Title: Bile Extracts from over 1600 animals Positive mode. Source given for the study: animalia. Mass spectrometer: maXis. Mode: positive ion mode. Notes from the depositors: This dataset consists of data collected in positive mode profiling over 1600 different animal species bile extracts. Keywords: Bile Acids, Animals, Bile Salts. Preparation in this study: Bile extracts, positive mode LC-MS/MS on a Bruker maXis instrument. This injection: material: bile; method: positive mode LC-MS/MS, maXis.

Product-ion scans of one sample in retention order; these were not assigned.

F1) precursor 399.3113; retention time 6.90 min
mass | I (%)
107.0862 | 76
109.0964 | 63
121.0961 | 73
133.1020 | 62
147.1165 | 100
159.1137 | 66
201.1616 | 77
253.1959 | 81
255.2124 | 97
363.3046 | 55

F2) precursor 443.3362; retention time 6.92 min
mass | I (%)
95.0872 | 29
133.0983 | 26
161.1281 | 45
165.0920 | 100
203.1786 | 71
215.1788 | 24
229.1914 | 33
255.2097 | 46
425.3381 | 29
427.3643 | 53

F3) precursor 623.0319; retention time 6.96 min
mass | I (%)
165.0934 | 17
393.9713 | 27
413.9744 | 19
415.9708 | 16
455.9887 | 20
475.9939 | 29
477.9868 | 46
540.0057 | 86
558.0180 | 35
623.0355 | 100

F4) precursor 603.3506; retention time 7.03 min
mass | I (%)
141.0177 | 6
200.9520 | 7
305.0940 | 15
339.2585 | 8
487.2513 | 6
487.2863 | 8
507.3534 | 6
516.3433 | 5
567.3069 | 6
603.3420 | 100

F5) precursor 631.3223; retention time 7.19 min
mass | I (%)
104.9904 | 9
118.9695 | 7
120.9903 | 8
132.9801 | 5
191.0617 | 5
195.0443 | 8
226.9557 | 6
455.2836 | 15
560.2286 | 5
631.3204 | 100

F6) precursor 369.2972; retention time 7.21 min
mass | I (%)
107.0840 | 4
135.0772 | 5
147.0817 | 4
191.1059 | 7
246.9288 | 5
255.1286 | 5
363.2417 | 6
369.2977 | 100

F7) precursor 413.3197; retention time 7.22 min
mass | I (%)
107.0813 | 9
131.0876 | 6
135.1122 | 5
147.1188 | 5
151.0735 | 17
161.1301 | 9
184.0717 | 6
213.1628 | 4
411.1075 | 5
413.3227 | 100

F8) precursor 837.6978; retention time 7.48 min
mass | I (%)
109.0991 | 15
127.1096 | 15
253.1935 | 12
255.2116 | 24
271.2054 | 21
365.3171 | 45
366.3219 | 16
383.3289 | 100
384.3318 | 29
401.3408 | 22

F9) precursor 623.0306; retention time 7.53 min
mass | I (%)
331.9541 | 14
393.9713 | 23
413.9790 | 11
415.9720 | 18
455.9912 | 18
475.9955 | 19
477.9876 | 34
540.0104 | 69
558.0186 | 33
623.0311 | 100

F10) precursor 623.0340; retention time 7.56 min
mass | I (%)
331.9486 | 16
393.9706 | 25
413.9817 | 11
455.9861 | 25
475.9963 | 27
477.9897 | 42
540.0088 | 100
541.0096 | 12
558.0203 | 31
623.0308 | 87

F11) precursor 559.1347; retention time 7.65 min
mass | I (%)
147.0033 | 89
287.0005 | 98
288.0328 | 100

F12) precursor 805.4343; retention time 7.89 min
mass | I (%)
146.9808 | 4
184.0228 | 5
184.0717 | 100
185.0788 | 6
199.0192 | 29
200.9542 | 4
217.0266 | 15
375.0485 | 35
376.0580 | 7

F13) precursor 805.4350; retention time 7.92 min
mass | I (%)
146.9802 | 4
184.0718 | 100
185.0674 | 4
199.0223 | 22
217.0313 | 11
375.0478 | 27
376.0494 | 6

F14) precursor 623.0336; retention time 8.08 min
mass | I (%)
351.9599 | 18
393.9682 | 35
413.9744 | 24
415.9715 | 17
455.9805 | 19
475.9998 | 27
477.9908 | 49
539.9999 | 100
558.0170 | 28
623.0329 | 88

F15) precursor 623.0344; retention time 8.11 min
mass | I (%)
331.9560 | 14
351.9543 | 13
393.9711 | 26
413.9772 | 18
455.9805 | 18
475.9998 | 29
477.9903 | 38
540.0010 | 100
558.0161 | 31
623.0355 | 91

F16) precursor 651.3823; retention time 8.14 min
mass | I (%)
104.9898 | 5
159.0045 | 6
162.9936 | 4
205.0086 | 7
221.0041 | 11
223.0135 | 16
452.3674 | 4
453.3695 | 4
475.3374 | 5
651.3867 | 100

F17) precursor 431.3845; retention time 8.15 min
mass | I (%)
137.0710 | 4
137.0981 | 14
158.9609 | 6
162.0428 | 4
163.1163 | 3
164.0645 | 4
165.0900 | 100
166.0938 | 13

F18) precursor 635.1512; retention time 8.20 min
mass | I (%)
158.9644 | 21
179.0357 | 4
197.0307 | 4
226.9454 | 10
282.2769 | 4
283.2703 | 5
294.8679 | 4
633.0516 | 9
633.1532 | 100
635.1573 | 48

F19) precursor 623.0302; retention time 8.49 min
mass | I (%)
289.9441 | 12
393.9673 | 19
413.9653 | 16
415.9626 | 14
455.9796 | 22
475.9935 | 18
477.9830 | 34
540.0067 | 100
558.0126 | 41
623.0323 | 93

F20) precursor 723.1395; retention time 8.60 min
mass | I (%)
149.0198 | 6
174.9472 | 6
184.0194 | 5
184.0720 | 100
185.0792 | 11
200.9318 | 5
200.9563 | 7
226.9580 | 6
244.9829 | 7
542.4760 | 6

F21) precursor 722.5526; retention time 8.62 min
mass | I (%)
184.0722 | 19
185.0742 | 2
200.9550 | 2
216.9213 | 2
226.9514 | 3
282.2749 | 1
388.8166 | 1
542.4846 | 1
560.4800 | 2
722.5551 | 100

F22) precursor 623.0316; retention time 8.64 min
mass | I (%)
331.9569 | 16
393.9751 | 28
413.9742 | 16
415.9790 | 25
455.9916 | 18
475.9983 | 19
477.9887 | 28
540.0117 | 100
558.0131 | 30
623.0284 | 64

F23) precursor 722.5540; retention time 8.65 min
mass | I (%)
135.0033 | 1
146.9802 | 1
184.0713 | 9
200.9502 | 1
203.0468 | 1
226.9516 | 1
310.9197 | 1
542.4865 | 1
560.5009 | 1
722.5534 | 100

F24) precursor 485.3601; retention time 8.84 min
mass | I (%)
95.0836 | 5
158.9541 | 6
184.8824 | 7
216.9141 | 11
421.1519 | 6
430.3238 | 5
439.2515 | 10
485.3575 | 100

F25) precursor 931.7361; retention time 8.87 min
mass | I (%)
158.9630 | 5
200.9510 | 5
226.9571 | 11
394.8897 | 4
457.8444 | 3
469.3711 | 7
485.2813 | 13
485.3555 | 100
486.3606 | 37
487.3668 | 4

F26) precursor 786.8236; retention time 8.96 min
mass | I (%)
184.0739 | 100
185.0779 | 8
200.9510 | 8
310.8958 | 5
310.9308 | 10
336.9273 | 6
378.9178 | 6
783.1902 | 58
784.1914 | 64
785.1801 | 36

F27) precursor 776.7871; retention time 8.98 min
mass | I (%)
158.9619 | 36
184.0711 | 71
200.9512 | 100
226.9514 | 80
336.9053 | 63
336.9320 | 80
355.0692 | 38
371.1070 | 59
404.9088 | 39
721.4917 | 67

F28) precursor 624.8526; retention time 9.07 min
mass | I (%)
158.9621 | 11
216.9226 | 11
218.9196 | 9
226.9478 | 25
331.9487 | 7
476.0026 | 6
477.9836 | 14
540.0038 | 15
622.0259 | 100
623.0308 | 31

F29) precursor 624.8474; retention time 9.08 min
mass | I (%)
158.9627 | 8
216.9233 | 14
226.9497 | 26
393.9601 | 6
455.9816 | 7
540.0027 | 18
558.0126 | 7
622.0288 | 100
622.9927 | 9
623.0306 | 18

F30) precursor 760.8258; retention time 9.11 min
mass | I (%)
158.9681 | 7
184.0718 | 100
200.9525 | 9
216.9198 | 28
218.9192 | 12
226.9525 | 51
227.9523 | 7
294.9440 | 6
352.9011 | 9
362.9269 | 5

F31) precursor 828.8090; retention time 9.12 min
mass | I (%)
135.0013 | 14
146.9847 | 21
158.9646 | 18
200.9501 | 22
216.9197 | 41
218.9220 | 18
226.9511 | 100
294.9368 | 15
352.8977 | 23
420.8952 | 16

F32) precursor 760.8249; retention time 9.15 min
mass | I (%)
158.9654 | 17
184.0716 | 100
185.0733 | 4
200.9508 | 10
216.9229 | 19
218.9188 | 10
226.9480 | 43
336.9352 | 4
352.8937 | 6
420.9008 | 4

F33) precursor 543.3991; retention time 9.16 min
mass | I (%)
135.0005 | 12
158.9620 | 8
200.9502 | 60
201.9536 | 4
216.9279 | 8
226.8715 | 4
226.9504 | 8
270.9666 | 7
294.8593 | 4
543.3982 | 100

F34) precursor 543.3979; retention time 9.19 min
mass | I (%)
134.9992 | 18
158.9656 | 5
200.9518 | 60
201.9542 | 5
202.9571 | 5
216.9263 | 5
226.9488 | 6
235.0876 | 7
525.3849 | 5
543.4039 | 100

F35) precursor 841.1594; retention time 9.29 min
mass | I (%)
158.9631 | 13
200.9497 | 16
226.9501 | 100
294.9364 | 17
336.9232 | 11
430.9071 | 23
838.1707 | 12
838.2260 | 10
839.1747 | 19
841.1516 | 20

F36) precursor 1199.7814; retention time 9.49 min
mass | I (%)
135.0021 | 2
200.9534 | 1
216.9219 | 3
218.9169 | 2
352.8901 | 2
363.9174 | 2
560.4800 | 2
1197.6633 | 3
1197.7520 | 12
1199.7742 | 100

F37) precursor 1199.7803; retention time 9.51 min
mass | I (%)
226.9551 | 5
336.9342 | 2
362.9112 | 3
540.8870 | 2
560.3998 | 2
733.4197 | 2
992.8204 | 2
1197.6952 | 4
1197.7582 | 8
1199.7808 | 100

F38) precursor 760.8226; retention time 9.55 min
mass | I (%)
158.9646 | 29
184.0760 | 16
200.9551 | 13
216.9228 | 58
218.9250 | 13
226.9496 | 100
336.9275 | 7
352.8513 | 6
352.9014 | 10
420.8795 | 12

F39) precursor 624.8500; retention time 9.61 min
mass | I (%)
158.9629 | 23
200.9502 | 5
216.9227 | 32
218.9128 | 6
226.9502 | 46
331.9506 | 6
475.9872 | 5
540.0037 | 16
622.0328 | 100
623.0282 | 22

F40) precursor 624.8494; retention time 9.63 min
mass | I (%)
158.9645 | 21
216.9229 | 32
218.9180 | 18
226.9505 | 40
477.9854 | 7
540.0160 | 17
558.0203 | 9
622.0334 | 100
623.0078 | 18
623.0270 | 19

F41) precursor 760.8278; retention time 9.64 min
mass | I (%)
158.9618 | 30
184.0741 | 38
200.9529 | 7
216.9244 | 53
218.9211 | 16
226.9519 | 100
284.9096 | 14
352.8997 | 15
354.8976 | 7
420.8806 | 13

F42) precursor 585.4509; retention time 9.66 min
mass | I (%)
134.9955 | 13
190.9011 | 9
200.9448 | 7
216.9261 | 8
226.9478 | 17
243.9326 | 7
312.0404 | 5
511.3650 | 6
529.3965 | 8
585.4476 | 100

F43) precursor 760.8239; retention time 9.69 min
mass | I (%)
158.9652 | 26
184.0732 | 47
200.9505 | 16
213.0116 | 8
216.9214 | 62
218.9193 | 12
226.9516 | 100
294.9310 | 9
352.8972 | 15
420.8857 | 7

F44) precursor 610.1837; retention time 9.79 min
mass | I (%)
135.0011 | 20
167.0566 | 30
200.9522 | 100
239.0933 | 66
285.0071 | 28
299.0609 | 47
303.0184 | 18
355.0668 | 61
356.0724 | 25
357.0619 | 19

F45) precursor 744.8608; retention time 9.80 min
mass | I (%)
135.0028 | 21
158.9652 | 16
200.9525 | 100
216.9230 | 10
218.9155 | 10
226.9543 | 32
270.9833 | 32
294.9388 | 8
336.9272 | 15
404.9124 | 9

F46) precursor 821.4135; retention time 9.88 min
mass | I (%)
157.0835 | 5
158.9637 | 3
216.9223 | 5
218.9201 | 3
226.9498 | 8
685.4345 | 100
686.3642 | 9
686.4376 | 43
687.3808 | 4
687.4399 | 14

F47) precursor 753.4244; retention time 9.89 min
mass | I (%)
158.9643 | 7
216.9092 | 11
216.9277 | 13
226.9475 | 18
685.3027 | 11
685.4335 | 100
686.4008 | 24
686.4463 | 48
687.3465 | 7
687.4368 | 17

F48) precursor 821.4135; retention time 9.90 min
mass | I (%)
157.0802 | 5
158.9633 | 5
216.9228 | 18
226.9465 | 19
282.2730 | 5
284.9968 | 6
559.4981 | 5
685.4327 | 100
686.4414 | 62
687.4464 | 14

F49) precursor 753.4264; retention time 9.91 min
mass | I (%)
134.9915 | 6
158.9641 | 12
216.9227 | 16
218.9279 | 13
226.9500 | 45
344.8495 | 7
495.2492 | 7
685.4347 | 100
686.4358 | 56
687.4401 | 10

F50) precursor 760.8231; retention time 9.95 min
mass | I (%)
158.9617 | 14
184.0694 | 30
200.9470 | 8
216.9202 | 53
218.9150 | 10
226.9505 | 100
294.9196 | 8
352.8942 | 18
362.9329 | 10
420.8867 | 11

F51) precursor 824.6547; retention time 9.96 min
mass | I (%)
158.9621 | 20
216.9253 | 37
226.9507 | 100
294.9269 | 10
352.8943 | 18
362.9193 | 15
685.4256 | 50
686.4259 | 16
688.4428 | 10
824.6554 | 85

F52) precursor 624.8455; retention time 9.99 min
mass | I (%)
158.9620 | 44
200.9511 | 24
216.9206 | 41
226.9487 | 68
475.9989 | 10
539.9811 | 10
540.0112 | 15
621.9235 | 10
622.0266 | 100
623.0212 | 27

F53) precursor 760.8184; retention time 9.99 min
mass | I (%)
158.9611 | 32
184.0729 | 18
185.0757 | 10
216.9213 | 66
218.9140 | 13
226.9479 | 100
352.8940 | 18
362.9160 | 13
420.8251 | 10
420.8818 | 11

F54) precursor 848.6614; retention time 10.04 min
mass | I (%)
158.9697 | 7
200.9496 | 7
216.8883 | 6
226.9527 | 25
270.9730 | 9
362.9270 | 5
372.9299 | 5
430.9125 | 4
721.4779 | 4
848.6495 | 100

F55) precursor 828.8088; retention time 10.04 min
mass | I (%)
158.9670 | 12
216.9203 | 30
226.9504 | 100
264.2684 | 18
294.9393 | 10
352.8957 | 31
354.8919 | 11
362.9259 | 12
420.8809 | 11
825.6667 | 14

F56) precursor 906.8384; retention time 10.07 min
mass | I (%)
134.9952 | 7
158.9601 | 12
226.9509 | 100
270.9823 | 6
294.9430 | 11
362.9268 | 32
430.9124 | 17
431.9148 | 7
498.8768 | 10
848.6628 | 6

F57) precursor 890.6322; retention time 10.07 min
mass | I (%)
135.0058 | 6
158.9582 | 7
216.9229 | 12
226.9463 | 20
352.8955 | 7
822.4574 | 7
822.6497 | 100
823.5216 | 8
823.6514 | 56
824.6675 | 16

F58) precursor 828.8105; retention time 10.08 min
mass | I (%)
216.9212 | 39
218.9148 | 24
226.9515 | 100
294.9416 | 12
352.8988 | 33
420.8757 | 13
430.9242 | 11
824.6432 | 13
825.6121 | 12
825.6626 | 18

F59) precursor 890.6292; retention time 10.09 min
mass | I (%)
158.9607 | 6
216.9237 | 8
226.9511 | 29
352.8900 | 6
362.9261 | 7
822.6473 | 100
823.5170 | 9
823.6354 | 52
824.6421 | 23
825.6870 | 6

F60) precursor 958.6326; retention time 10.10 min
mass | I (%)
158.9637 | 19
218.9241 | 13
226.9358 | 11
226.9510 | 15
412.2220 | 9
822.5392 | 15
822.6411 | 100
823.5928 | 18
823.6484 | 48
824.6320 | 23
